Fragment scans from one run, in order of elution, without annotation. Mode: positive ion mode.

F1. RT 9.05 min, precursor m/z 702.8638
| m/z | rel. int. |
|---|---|
| 90.977 | 40 |
| 158.964 | 52 |
| 226.952 | 100 |
| 294.940 | 4 |
| 309.353 | 2 |
| 362.926 | 19 |
| 430.913 | 4 |

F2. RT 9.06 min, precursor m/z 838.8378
| m/z | rel. int. |
|---|---|
| 90.977 | 33 |
| 158.964 | 47 |
| 226.952 | 100 |
| 294.939 | 5 |
| 362.925 | 21 |
| 430.913 | 20 |

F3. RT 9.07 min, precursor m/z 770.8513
| m/z | rel. int. |
|---|---|
| 90.977 | 34 |
| 158.964 | 44 |
| 226.951 | 100 |
| 309.345 | 3 |
| 362.926 | 18 |
| 430.915 | 8 |
| 452.763 | 2 |

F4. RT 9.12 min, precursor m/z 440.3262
| m/z | rel. int. |
|---|---|
| 90.977 | 1 |
| 158.034 | 12 |
| 160.050 | 1 |
| 199.074 | 2 |
| 305.281 | 14 |
| 309.336 | 1 |
| 309.367 | 1 |
| 422.315 | 1 |
| 425.296 | 1 |
| 440.326 | 100 |

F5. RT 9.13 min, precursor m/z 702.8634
| m/z | rel. int. |
|---|---|
| 90.977 | 38 |
| 158.964 | 45 |
| 226.952 | 100 |
| 294.939 | 6 |
| 362.927 | 20 |
| 430.915 | 4 |

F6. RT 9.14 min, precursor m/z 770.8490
| m/z | rel. int. |
|---|---|
| 90.977 | 35 |
| 158.964 | 45 |
| 226.952 | 100 |
| 294.938 | 2 |
| 362.927 | 17 |
| 430.912 | 10 |

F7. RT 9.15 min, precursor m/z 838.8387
| m/z | rel. int. |
|---|---|
| 90.977 | 32 |
| 158.964 | 44 |
| 226.951 | 100 |
| 294.939 | 2 |
| 362.927 | 23 |
| 430.914 | 18 |

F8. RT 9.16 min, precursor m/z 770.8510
| m/z | rel. int. |
|---|---|
| 90.977 | 35 |
| 158.964 | 47 |
| 226.952 | 100 |
| 294.941 | 2 |
| 362.926 | 20 |
| 430.911 | 6 |

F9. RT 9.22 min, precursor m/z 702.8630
| m/z | rel. int. |
|---|---|
| 90.977 | 41 |
| 158.964 | 50 |
| 226.951 | 100 |
| 294.939 | 3 |
| 362.926 | 17 |
| 430.912 | 5 |

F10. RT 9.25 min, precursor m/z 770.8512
| m/z | rel. int. |
|---|---|
| 90.977 | 33 |
| 158.964 | 44 |
| 226.951 | 100 |
| 294.939 | 3 |
| 362.926 | 18 |
| 430.913 | 10 |

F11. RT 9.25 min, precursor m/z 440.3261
| m/z | rel. int. |
|---|---|
| 83.089 | 1 |
| 90.977 | 2 |
| 158.034 | 15 |
| 199.073 | 2 |
| 235.204 | 1 |
| 285.122 | 1 |
| 305.282 | 11 |
| 309.347 | 2 |
| 337.058 | 1 |
| 440.326 | 100 |

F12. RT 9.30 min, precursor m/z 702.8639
| m/z | rel. int. |
|---|---|
| 90.977 | 37 |
| 158.964 | 48 |
| 226.951 | 100 |
| 294.939 | 4 |
| 362.927 | 17 |
| 430.912 | 4 |

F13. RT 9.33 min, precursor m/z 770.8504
| m/z | rel. int. |
|---|---|
| 90.977 | 33 |
| 158.964 | 43 |
| 226.951 | 100 |
| 294.940 | 3 |
| 309.327 | 2 |
| 362.926 | 18 |
| 430.913 | 10 |

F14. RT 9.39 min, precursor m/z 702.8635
| m/z | rel. int. |
|---|---|
| 90.977 | 42 |
| 158.964 | 49 |
| 226.952 | 100 |
| 294.940 | 4 |
| 362.927 | 19 |
| 430.914 | 4 |

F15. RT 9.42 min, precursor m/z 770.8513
| m/z | rel. int. |
|---|---|
| 90.977 | 36 |
| 158.964 | 49 |
| 226.951 | 100 |
| 294.939 | 3 |
| 309.343 | 2 |
| 362.926 | 22 |
| 430.914 | 11 |

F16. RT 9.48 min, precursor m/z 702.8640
| m/z | rel. int. |
|---|---|
| 90.977 | 37 |
| 158.964 | 52 |
| 226.952 | 100 |
| 294.938 | 4 |
| 362.926 | 18 |
| 430.915 | 5 |

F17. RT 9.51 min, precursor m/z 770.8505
| m/z | rel. int. |
|---|---|
| 90.977 | 35 |
| 158.964 | 46 |
| 226.951 | 100 |
| 294.939 | 3 |
| 362.927 | 19 |
| 430.914 | 9 |

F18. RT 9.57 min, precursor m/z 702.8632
| m/z | rel. int. |
|---|---|
| 90.977 | 41 |
| 158.964 | 48 |
| 226.952 | 100 |
| 294.939 | 4 |
| 362.926 | 17 |
| 430.913 | 5 |

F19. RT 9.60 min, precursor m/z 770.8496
| m/z | rel. int. |
|---|---|
| 90.977 | 36 |
| 158.964 | 50 |
| 226.951 | 100 |
| 294.939 | 3 |
| 362.926 | 20 |
| 430.914 | 11 |

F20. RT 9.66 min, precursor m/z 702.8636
| m/z | rel. int. |
|---|---|
| 90.977 | 38 |
| 158.964 | 47 |
| 226.952 | 100 |
| 294.938 | 4 |
| 362.926 | 17 |
| 430.913 | 4 |

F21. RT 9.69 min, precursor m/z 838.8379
| m/z | rel. int. |
|---|---|
| 90.977 | 30 |
| 158.964 | 45 |
| 226.952 | 100 |
| 294.938 | 4 |
| 362.927 | 22 |
| 430.914 | 17 |

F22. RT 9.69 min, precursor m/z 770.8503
| m/z | rel. int. |
|---|---|
| 90.977 | 39 |
| 158.964 | 47 |
| 226.951 | 100 |
| 294.938 | 3 |
| 362.926 | 19 |
| 430.915 | 10 |

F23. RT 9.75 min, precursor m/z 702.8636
| m/z | rel. int. |
|---|---|
| 90.977 | 37 |
| 158.964 | 49 |
| 226.952 | 100 |
| 294.939 | 4 |
| 362.926 | 18 |
| 430.914 | 5 |

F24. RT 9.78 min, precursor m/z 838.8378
| m/z | rel. int. |
|---|---|
| 90.977 | 31 |
| 158.964 | 44 |
| 226.951 | 100 |
| 294.939 | 4 |
| 362.926 | 22 |
| 430.914 | 17 |

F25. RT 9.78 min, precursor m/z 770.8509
| m/z | rel. int. |
|---|---|
| 90.977 | 38 |
| 158.964 | 47 |
| 226.951 | 100 |
| 294.939 | 3 |
| 362.926 | 21 |
| 430.914 | 10 |

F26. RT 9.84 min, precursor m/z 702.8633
| m/z | rel. int. |
|---|---|
| 90.977 | 39 |
| 158.964 | 52 |
| 226.951 | 100 |
| 294.938 | 5 |
| 362.926 | 16 |
| 430.914 | 5 |

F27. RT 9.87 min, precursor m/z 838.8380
| m/z | rel. int. |
|---|---|
| 90.977 | 30 |
| 158.964 | 49 |
| 226.951 | 100 |
| 294.939 | 5 |
| 362.926 | 26 |
| 430.914 | 17 |

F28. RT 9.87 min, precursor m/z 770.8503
| m/z | rel. int. |
|---|---|
| 90.977 | 34 |
| 158.964 | 45 |
| 226.951 | 100 |
| 294.939 | 5 |
| 362.926 | 19 |
| 430.914 | 9 |

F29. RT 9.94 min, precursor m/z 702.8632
| m/z | rel. int. |
|---|---|
| 90.977 | 38 |
| 158.964 | 50 |
| 226.951 | 100 |
| 294.938 | 4 |
| 362.926 | 18 |
| 430.913 | 4 |

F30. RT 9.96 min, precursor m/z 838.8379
| m/z | rel. int. |
|---|---|
| 90.977 | 31 |
| 158.964 | 47 |
| 226.952 | 100 |
| 294.938 | 4 |
| 362.926 | 21 |
| 430.914 | 18 |

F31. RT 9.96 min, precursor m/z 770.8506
| m/z | rel. int. |
|---|---|
| 90.977 | 38 |
| 158.964 | 48 |
| 226.952 | 100 |
| 294.938 | 3 |
| 362.926 | 18 |
| 430.914 | 8 |

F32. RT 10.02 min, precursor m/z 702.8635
| m/z | rel. int. |
|---|---|
| 90.977 | 37 |
| 158.964 | 52 |
| 226.951 | 100 |
| 294.939 | 4 |
| 362.926 | 19 |
| 430.914 | 4 |

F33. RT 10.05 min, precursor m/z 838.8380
| m/z | rel. int. |
|---|---|
| 90.977 | 30 |
| 158.964 | 42 |
| 226.951 | 100 |
| 294.940 | 4 |
| 362.926 | 22 |
| 430.914 | 15 |
| 498.898 | 2 |

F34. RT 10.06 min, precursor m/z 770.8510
| m/z | rel. int. |
|---|---|
| 90.977 | 37 |
| 158.964 | 49 |
| 226.951 | 100 |
| 294.939 | 3 |
| 362.926 | 18 |
| 430.914 | 9 |

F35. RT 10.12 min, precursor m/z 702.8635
| m/z | rel. int. |
|---|---|
| 90.977 | 37 |
| 158.964 | 50 |
| 226.952 | 100 |
| 294.939 | 4 |
| 362.926 | 18 |
| 430.913 | 4 |

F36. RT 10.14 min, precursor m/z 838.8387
| m/z | rel. int. |
|---|---|
| 90.977 | 31 |
| 158.964 | 45 |
| 226.951 | 100 |
| 294.940 | 4 |
| 362.926 | 25 |
| 430.914 | 19 |
| 498.899 | 2 |

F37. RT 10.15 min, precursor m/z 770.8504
| m/z | rel. int. |
|---|---|
| 90.977 | 37 |
| 158.964 | 47 |
| 226.951 | 100 |
| 294.939 | 3 |
| 362.926 | 20 |
| 430.915 | 8 |

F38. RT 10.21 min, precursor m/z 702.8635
| m/z | rel. int. |
|---|---|
| 90.977 | 40 |
| 158.964 | 53 |
| 226.951 | 100 |
| 294.939 | 5 |
| 362.926 | 18 |
| 430.914 | 5 |

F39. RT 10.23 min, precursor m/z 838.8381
| m/z | rel. int. |
|---|---|
| 90.977 | 29 |
| 158.964 | 42 |
| 226.952 | 100 |
| 294.939 | 4 |
| 362.926 | 23 |
| 430.914 | 18 |

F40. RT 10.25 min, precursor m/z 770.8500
| m/z | rel. int. |
|---|---|
| 90.977 | 36 |
| 158.964 | 47 |
| 226.952 | 100 |
| 294.939 | 3 |
| 362.926 | 17 |
| 430.915 | 8 |

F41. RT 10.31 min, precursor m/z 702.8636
| m/z | rel. int. |
|---|---|
| 90.977 | 41 |
| 158.964 | 50 |
| 226.952 | 100 |
| 294.939 | 4 |
| 362.926 | 17 |
| 430.913 | 5 |

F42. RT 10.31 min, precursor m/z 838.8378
| m/z | rel. int. |
|---|---|
| 90.977 | 33 |
| 158.964 | 47 |
| 226.952 | 100 |
| 294.939 | 4 |
| 362.926 | 23 |
| 430.914 | 18 |

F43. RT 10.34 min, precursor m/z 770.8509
| m/z | rel. int. |
|---|---|
| 90.977 | 33 |
| 158.964 | 48 |
| 226.952 | 100 |
| 294.939 | 4 |
| 362.926 | 21 |
| 430.914 | 9 |

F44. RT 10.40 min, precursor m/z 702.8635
| m/z | rel. int. |
|---|---|
| 90.977 | 38 |
| 158.964 | 46 |
| 226.952 | 100 |
| 294.938 | 4 |
| 362.926 | 18 |
| 430.914 | 5 |

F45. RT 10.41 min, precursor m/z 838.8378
| m/z | rel. int. |
|---|---|
| 90.977 | 29 |
| 158.964 | 47 |
| 226.952 | 100 |
| 294.939 | 5 |
| 362.926 | 26 |
| 430.914 | 17 |
| 498.900 | 2 |

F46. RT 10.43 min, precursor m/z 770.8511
| m/z | rel. int. |
|---|---|
| 90.977 | 37 |
| 158.964 | 49 |
| 226.952 | 100 |
| 294.938 | 3 |
| 362.926 | 22 |
| 430.914 | 9 |

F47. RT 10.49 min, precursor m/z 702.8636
| m/z | rel. int. |
|---|---|
| 90.977 | 40 |
| 158.964 | 51 |
| 226.952 | 100 |
| 294.939 | 4 |
| 362.926 | 16 |
| 430.915 | 4 |

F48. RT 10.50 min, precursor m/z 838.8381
| m/z | rel. int. |
|---|---|
| 90.977 | 32 |
| 158.964 | 45 |
| 226.952 | 100 |
| 294.939 | 4 |
| 362.926 | 24 |
| 430.914 | 16 |

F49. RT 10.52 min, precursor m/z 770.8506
| m/z | rel. int. |
|---|---|
| 90.977 | 36 |
| 158.964 | 48 |
| 226.952 | 100 |
| 294.939 | 5 |
| 362.927 | 21 |
| 430.914 | 10 |

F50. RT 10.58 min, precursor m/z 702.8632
| m/z | rel. int. |
|---|---|
| 90.977 | 37 |
| 158.964 | 49 |
| 226.952 | 100 |
| 294.939 | 5 |
| 362.926 | 18 |
| 430.914 | 5 |

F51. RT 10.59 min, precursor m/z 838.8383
| m/z | rel. int. |
|---|---|
| 90.977 | 31 |
| 158.964 | 46 |
| 226.952 | 100 |
| 294.939 | 4 |
| 362.926 | 23 |
| 430.914 | 16 |

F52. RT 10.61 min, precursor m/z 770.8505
| m/z | rel. int. |
|---|---|
| 90.977 | 34 |
| 158.964 | 50 |
| 226.952 | 100 |
| 294.939 | 3 |
| 362.926 | 20 |
| 430.914 | 10 |

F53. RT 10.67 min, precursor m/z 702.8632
| m/z | rel. int. |
|---|---|
| 90.977 | 40 |
| 158.964 | 49 |
| 226.952 | 100 |
| 294.939 | 4 |
| 362.926 | 19 |
| 430.914 | 5 |

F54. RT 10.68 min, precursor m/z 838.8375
| m/z | rel. int. |
|---|---|
| 90.977 | 30 |
| 158.964 | 43 |
| 226.952 | 100 |
| 294.939 | 4 |
| 362.926 | 22 |
| 430.914 | 15 |

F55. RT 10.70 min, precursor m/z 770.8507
| m/z | rel. int. |
|---|---|
| 90.977 | 36 |
| 158.964 | 47 |
| 226.952 | 100 |
| 294.939 | 3 |
| 362.927 | 18 |
| 430.915 | 8 |

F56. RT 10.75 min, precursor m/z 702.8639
| m/z | rel. int. |
|---|---|
| 90.977 | 41 |
| 158.964 | 52 |
| 226.952 | 100 |
| 294.939 | 5 |
| 362.926 | 17 |
| 430.914 | 4 |

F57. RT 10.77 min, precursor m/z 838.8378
| m/z | rel. int. |
|---|---|
| 90.977 | 28 |
| 158.964 | 41 |
| 226.952 | 100 |
| 294.938 | 5 |
| 362.926 | 25 |
| 430.915 | 16 |

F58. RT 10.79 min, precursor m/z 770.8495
| m/z | rel. int. |
|---|---|
| 90.977 | 37 |
| 158.964 | 45 |
| 226.952 | 100 |
| 294.940 | 2 |
| 362.926 | 20 |
| 430.914 | 9 |

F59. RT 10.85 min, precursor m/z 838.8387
| m/z | rel. int. |
|---|---|
| 90.977 | 31 |
| 158.964 | 45 |
| 226.952 | 100 |
| 294.939 | 5 |
| 362.926 | 25 |
| 430.915 | 19 |
| 498.899 | 2 |

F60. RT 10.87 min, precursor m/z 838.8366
| m/z | rel. int. |
|---|---|
| 90.977 | 25 |
| 158.964 | 45 |
| 226.951 | 100 |
| 294.940 | 3 |
| 362.926 | 19 |
| 430.914 | 16 |
| 498.903 | 2 |

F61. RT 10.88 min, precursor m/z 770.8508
| m/z | rel. int. |
|---|---|
| 90.977 | 39 |
| 158.964 | 47 |
| 226.952 | 100 |
| 294.939 | 4 |
| 362.927 | 21 |
| 430.914 | 10 |

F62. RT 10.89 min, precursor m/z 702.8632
| m/z | rel. int. |
|---|---|
| 90.977 | 43 |
| 158.964 | 52 |
| 226.951 | 100 |
| 294.938 | 5 |
| 362.926 | 17 |
| 430.915 | 4 |

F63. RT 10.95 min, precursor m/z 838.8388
| m/z | rel. int. |
|---|---|
| 90.977 | 27 |
| 158.964 | 44 |
| 226.951 | 100 |
| 294.940 | 5 |
| 362.926 | 24 |
| 430.914 | 18 |

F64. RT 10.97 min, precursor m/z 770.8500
| m/z | rel. int. |
|---|---|
| 90.977 | 32 |
| 158.964 | 46 |
| 226.952 | 100 |
| 294.940 | 4 |
| 362.927 | 20 |
| 430.914 | 9 |

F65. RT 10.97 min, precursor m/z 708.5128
| m/z | rel. int. |
|---|---|
| 176.063 | 4 |
| 200.953 | 9 |
| 327.080 | 16 |
| 383.141 | 27 |
| 408.942 | 6 |
| 439.203 | 46 |
| 495.266 | 100 |
| 551.329 | 52 |
| 607.391 | 60 |
| 663.454 | 39 |

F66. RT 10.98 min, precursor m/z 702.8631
| m/z | rel. int. |
|---|---|
| 90.977 | 39 |
| 158.964 | 49 |
| 226.951 | 100 |
| 294.938 | 4 |
| 362.926 | 19 |
| 430.914 | 4 |

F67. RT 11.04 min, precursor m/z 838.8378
| m/z | rel. int. |
|---|---|
| 90.977 | 28 |
| 158.964 | 43 |
| 226.952 | 100 |
| 294.940 | 4 |
| 362.926 | 22 |
| 430.914 | 17 |

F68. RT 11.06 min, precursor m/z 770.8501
| m/z | rel. int. |
|---|---|
| 90.977 | 38 |
| 158.964 | 47 |
| 226.952 | 100 |
| 294.940 | 4 |
| 362.926 | 21 |
| 430.915 | 10 |

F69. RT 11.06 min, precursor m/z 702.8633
| m/z | rel. int. |
|---|---|
| 90.977 | 42 |
| 158.964 | 51 |
| 226.952 | 100 |
| 294.939 | 4 |
| 362.927 | 19 |
| 430.913 | 5 |

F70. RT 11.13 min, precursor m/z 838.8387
| m/z | rel. int. |
|---|---|
| 90.977 | 28 |
| 158.964 | 46 |
| 226.952 | 100 |
| 294.939 | 5 |
| 362.926 | 22 |
| 430.913 | 15 |
| 498.902 | 2 |

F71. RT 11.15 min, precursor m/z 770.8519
| m/z | rel. int. |
|---|---|
| 90.977 | 43 |
| 158.964 | 46 |
| 226.952 | 100 |
| 294.939 | 4 |
| 362.926 | 17 |
| 430.915 | 10 |

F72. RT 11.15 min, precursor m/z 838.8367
| m/z | rel. int. |
|---|---|
| 90.977 | 27 |
| 158.964 | 44 |
| 226.951 | 100 |
| 294.940 | 6 |
| 362.926 | 21 |
| 430.915 | 19 |

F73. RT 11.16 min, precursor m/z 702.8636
| m/z | rel. int. |
|---|---|
| 90.977 | 41 |
| 158.964 | 52 |
| 226.952 | 100 |
| 294.939 | 5 |
| 362.926 | 19 |
| 430.915 | 4 |

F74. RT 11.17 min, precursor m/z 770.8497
| m/z | rel. int. |
|---|---|
| 90.977 | 39 |
| 158.964 | 48 |
| 226.952 | 100 |
| 294.939 | 3 |
| 362.927 | 21 |
| 430.913 | 8 |

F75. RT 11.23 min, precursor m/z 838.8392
| m/z | rel. int. |
|---|---|
| 90.977 | 28 |
| 158.964 | 44 |
| 226.952 | 100 |
| 294.940 | 5 |
| 362.927 | 23 |
| 430.914 | 19 |
| 498.899 | 2 |

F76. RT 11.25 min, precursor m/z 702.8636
| m/z | rel. int. |
|---|---|
| 90.977 | 42 |
| 158.964 | 50 |
| 226.952 | 100 |
| 294.940 | 4 |
| 362.926 | 18 |
| 430.914 | 5 |

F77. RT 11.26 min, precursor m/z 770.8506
| m/z | rel. int. |
|---|---|
| 90.977 | 38 |
| 158.964 | 50 |
| 226.952 | 100 |
| 294.939 | 5 |
| 362.927 | 18 |
| 430.913 | 9 |

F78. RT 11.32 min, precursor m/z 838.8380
| m/z | rel. int. |
|---|---|
| 90.977 | 29 |
| 158.964 | 44 |
| 226.951 | 100 |
| 294.940 | 4 |
| 362.927 | 22 |
| 430.914 | 16 |
| 498.899 | 2 |

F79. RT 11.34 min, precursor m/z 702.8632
| m/z | rel. int. |
|---|---|
| 90.977 | 41 |
| 158.964 | 57 |
| 226.951 | 100 |
| 294.939 | 4 |
| 362.926 | 18 |
| 430.914 | 5 |

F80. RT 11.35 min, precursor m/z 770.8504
| m/z | rel. int. |
|---|---|
| 90.977 | 33 |
| 158.964 | 42 |
| 226.952 | 100 |
| 294.940 | 2 |
| 362.926 | 20 |
| 430.913 | 10 |

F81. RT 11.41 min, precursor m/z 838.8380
| m/z | rel. int. |
|---|---|
| 90.977 | 28 |
| 158.964 | 44 |
| 226.951 | 100 |
| 294.940 | 4 |
| 362.926 | 21 |
| 430.914 | 17 |

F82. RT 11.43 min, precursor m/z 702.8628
| m/z | rel. int. |
|---|---|
| 90.977 | 38 |
| 158.964 | 52 |
| 226.952 | 100 |
| 294.939 | 5 |
| 362.926 | 17 |
| 430.912 | 4 |

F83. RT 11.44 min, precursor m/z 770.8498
| m/z | rel. int. |
|---|---|
| 90.977 | 35 |
| 158.964 | 49 |
| 226.952 | 100 |
| 294.938 | 3 |
| 362.926 | 17 |
| 430.914 | 10 |

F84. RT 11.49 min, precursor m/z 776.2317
| m/z | rel. int. |
|---|---|
| 91.058 | 39 |
| 167.056 | 23 |
| 223.064 | 29 |
| 225.043 | 22 |
| 285.010 | 54 |
| 299.061 | 81 |
| 355.070 | 100 |
| 359.028 | 54 |
| 371.101 | 19 |
| 429.088 | 26 |

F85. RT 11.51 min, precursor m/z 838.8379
| m/z | rel. int. |
|---|---|
| 90.977 | 28 |
| 158.964 | 41 |
| 226.952 | 100 |
| 294.939 | 4 |
| 362.926 | 22 |
| 430.914 | 16 |

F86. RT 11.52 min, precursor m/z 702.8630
| m/z | rel. int. |
|---|---|
| 90.977 | 37 |
| 158.964 | 52 |
| 226.952 | 100 |
| 294.939 | 4 |
| 362.926 | 17 |
| 430.914 | 4 |

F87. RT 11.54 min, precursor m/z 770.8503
| m/z | rel. int. |
|---|---|
| 90.977 | 33 |
| 158.964 | 48 |
| 226.952 | 100 |
| 294.939 | 4 |
| 362.926 | 17 |
| 430.914 | 9 |

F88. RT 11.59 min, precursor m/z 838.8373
| m/z | rel. int. |
|---|---|
| 90.977 | 31 |
| 158.964 | 46 |
| 226.951 | 100 |
| 294.940 | 4 |
| 362.926 | 22 |
| 430.913 | 17 |

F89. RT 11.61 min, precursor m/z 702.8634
| m/z | rel. int. |
|---|---|
| 90.977 | 41 |
| 158.964 | 50 |
| 226.951 | 100 |
| 294.939 | 6 |
| 362.926 | 20 |
| 430.913 | 4 |

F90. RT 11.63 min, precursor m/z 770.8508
| m/z | rel. int. |
|---|---|
| 90.977 | 36 |
| 158.964 | 46 |
| 226.951 | 100 |
| 294.939 | 4 |
| 362.926 | 17 |
| 430.914 | 9 |

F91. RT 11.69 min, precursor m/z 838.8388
| m/z | rel. int. |
|---|---|
| 90.977 | 32 |
| 158.964 | 47 |
| 226.952 | 100 |
| 294.940 | 5 |
| 362.926 | 24 |
| 430.914 | 19 |
| 498.901 | 2 |

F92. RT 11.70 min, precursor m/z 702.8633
| m/z | rel. int. |
|---|---|
| 90.977 | 39 |
| 158.964 | 49 |
| 226.952 | 100 |
| 294.939 | 4 |
| 362.926 | 19 |
| 430.913 | 4 |

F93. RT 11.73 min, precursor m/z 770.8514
| m/z | rel. int. |
|---|---|
| 90.977 | 35 |
| 158.964 | 47 |
| 226.952 | 100 |
| 294.939 | 5 |
| 362.926 | 17 |
| 430.914 | 9 |

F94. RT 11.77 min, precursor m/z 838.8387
| m/z | rel. int. |
|---|---|
| 90.977 | 29 |
| 158.964 | 42 |
| 226.952 | 100 |
| 294.939 | 4 |
| 362.926 | 23 |
| 430.914 | 15 |

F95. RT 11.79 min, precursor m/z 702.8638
| m/z | rel. int. |
|---|---|
| 90.977 | 37 |
| 158.964 | 49 |
| 226.952 | 100 |
| 294.938 | 4 |
| 362.926 | 18 |
| 430.914 | 5 |

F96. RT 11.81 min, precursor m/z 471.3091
| m/z | rel. int. |
|---|---|
| 92.882 | 3 |
| 142.105 | 3 |
| 173.021 | 39 |
| 204.159 | 3 |
| 321.276 | 100 |
| 471.307 | 84 |

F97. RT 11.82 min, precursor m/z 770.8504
| m/z | rel. int. |
|---|---|
| 90.977 | 36 |
| 158.964 | 49 |
| 226.951 | 100 |
| 294.938 | 5 |
| 362.926 | 18 |
| 430.913 | 9 |

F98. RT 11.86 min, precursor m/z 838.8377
| m/z | rel. int. |
|---|---|
| 90.977 | 33 |
| 158.964 | 45 |
| 226.952 | 100 |
| 294.939 | 5 |
| 362.926 | 25 |
| 430.914 | 19 |

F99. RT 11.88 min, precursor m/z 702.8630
| m/z | rel. int. |
|---|---|
| 90.977 | 38 |
| 158.964 | 51 |
| 226.952 | 100 |
| 294.939 | 5 |
| 362.926 | 17 |
| 430.914 | 4 |

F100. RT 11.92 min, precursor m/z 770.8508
| m/z | rel. int. |
|---|---|
| 90.977 | 37 |
| 158.964 | 47 |
| 226.951 | 100 |
| 294.939 | 4 |
| 362.926 | 20 |
| 430.914 | 7 |

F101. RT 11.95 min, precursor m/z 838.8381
| m/z | rel. int. |
|---|---|
| 90.977 | 32 |
| 158.964 | 43 |
| 226.952 | 100 |
| 294.939 | 4 |
| 362.926 | 21 |
| 430.913 | 15 |

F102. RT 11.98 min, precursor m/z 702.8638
| m/z | rel. int. |
|---|---|
| 90.977 | 42 |
| 158.964 | 49 |
| 226.952 | 100 |
| 294.939 | 5 |
| 362.926 | 17 |
| 430.914 | 4 |

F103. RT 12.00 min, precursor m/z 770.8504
| m/z | rel. int. |
|---|---|
| 90.977 | 35 |
| 158.964 | 46 |
| 226.951 | 100 |
| 294.939 | 4 |
| 362.926 | 20 |
| 430.914 | 9 |

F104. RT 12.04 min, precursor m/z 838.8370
| m/z | rel. int. |
|---|---|
| 90.977 | 28 |
| 158.964 | 42 |
| 226.952 | 100 |
| 294.940 | 6 |
| 362.926 | 23 |
| 430.914 | 17 |

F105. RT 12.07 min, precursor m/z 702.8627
| m/z | rel. int. |
|---|---|
| 90.977 | 39 |
| 158.964 | 52 |
| 226.952 | 100 |
| 294.940 | 5 |
| 362.926 | 18 |
| 430.914 | 5 |

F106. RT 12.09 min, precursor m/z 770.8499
| m/z | rel. int. |
|---|---|
| 90.977 | 36 |
| 158.964 | 45 |
| 226.951 | 100 |
| 294.938 | 3 |
| 362.926 | 18 |
| 430.914 | 8 |

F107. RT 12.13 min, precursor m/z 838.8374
| m/z | rel. int. |
|---|---|
| 90.977 | 28 |
| 158.964 | 42 |
| 226.952 | 100 |
| 294.939 | 3 |
| 362.926 | 21 |
| 430.913 | 17 |

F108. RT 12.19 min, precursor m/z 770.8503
| m/z | rel. int. |
|---|---|
| 90.977 | 34 |
| 158.964 | 46 |
| 226.952 | 100 |
| 294.939 | 4 |
| 362.926 | 20 |
| 430.914 | 9 |

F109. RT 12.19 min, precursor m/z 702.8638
| m/z | rel. int. |
|---|---|
| 90.977 | 39 |
| 158.964 | 49 |
| 226.952 | 100 |
| 294.939 | 4 |
| 362.926 | 17 |
| 430.914 | 5 |

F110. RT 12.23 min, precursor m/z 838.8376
| m/z | rel. int. |
|---|---|
| 90.977 | 30 |
| 158.964 | 47 |
| 226.952 | 100 |
| 294.939 | 3 |
| 362.926 | 23 |
| 430.914 | 17 |
| 498.902 | 2 |

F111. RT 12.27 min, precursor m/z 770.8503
| m/z | rel. int. |
|---|---|
| 90.977 | 35 |
| 158.964 | 47 |
| 226.951 | 100 |
| 294.939 | 5 |
| 362.926 | 17 |
| 430.915 | 8 |

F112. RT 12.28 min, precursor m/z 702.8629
| m/z | rel. int. |
|---|---|
| 90.977 | 41 |
| 158.964 | 52 |
| 226.951 | 100 |
| 294.939 | 5 |
| 362.926 | 17 |
| 430.913 | 5 |

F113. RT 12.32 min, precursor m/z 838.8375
| m/z | rel. int. |
|---|---|
| 90.977 | 30 |
| 158.964 | 43 |
| 226.952 | 100 |
| 294.939 | 4 |
| 362.926 | 24 |
| 430.913 | 16 |

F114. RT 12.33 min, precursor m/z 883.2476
| m/z | rel. int. |
|---|---|
| 89.913 | 3 |
| 142.939 | 55 |
| 227.195 | 3 |
| 316.187 | 3 |
| 420.371 | 3 |
| 439.726 | 4 |
| 611.299 | 100 |
| 630.408 | 4 |
| 679.288 | 5 |
| 747.270 | 10 |

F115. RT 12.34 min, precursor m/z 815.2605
| m/z | rel. int. |
|---|---|
| 90.978 | 3 |
| 135.003 | 3 |
| 142.939 | 59 |
| 183.933 | 2 |
| 375.080 | 3 |
| 570.027 | 2 |
| 611.299 | 100 |
| 652.316 | 3 |
| 679.288 | 4 |
| 747.277 | 11 |

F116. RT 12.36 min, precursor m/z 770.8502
| m/z | rel. int. |
|---|---|
| 90.977 | 35 |
| 158.964 | 48 |
| 226.952 | 100 |
| 294.939 | 4 |
| 362.926 | 19 |
| 430.914 | 9 |

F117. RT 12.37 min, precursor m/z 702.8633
| m/z | rel. int. |
|---|---|
| 90.977 | 38 |
| 158.964 | 51 |
| 226.952 | 100 |
| 294.938 | 5 |
| 362.926 | 17 |
| 430.914 | 4 |

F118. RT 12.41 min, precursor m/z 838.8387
| m/z | rel. int. |
|---|---|
| 90.977 | 30 |
| 158.964 | 46 |
| 226.951 | 100 |
| 294.939 | 5 |
| 362.926 | 22 |
| 430.913 | 17 |

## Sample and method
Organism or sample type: Stachytarpheta cayennensis
MS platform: Q Exactive
Preparation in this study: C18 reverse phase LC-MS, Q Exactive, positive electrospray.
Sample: method: C18 reverse phase, positive mode, Q Exactive; latitude and longitude as deposited: 21.64 N, 158.07 W; extract: methanol-water (4:1); material: plant
Dataset: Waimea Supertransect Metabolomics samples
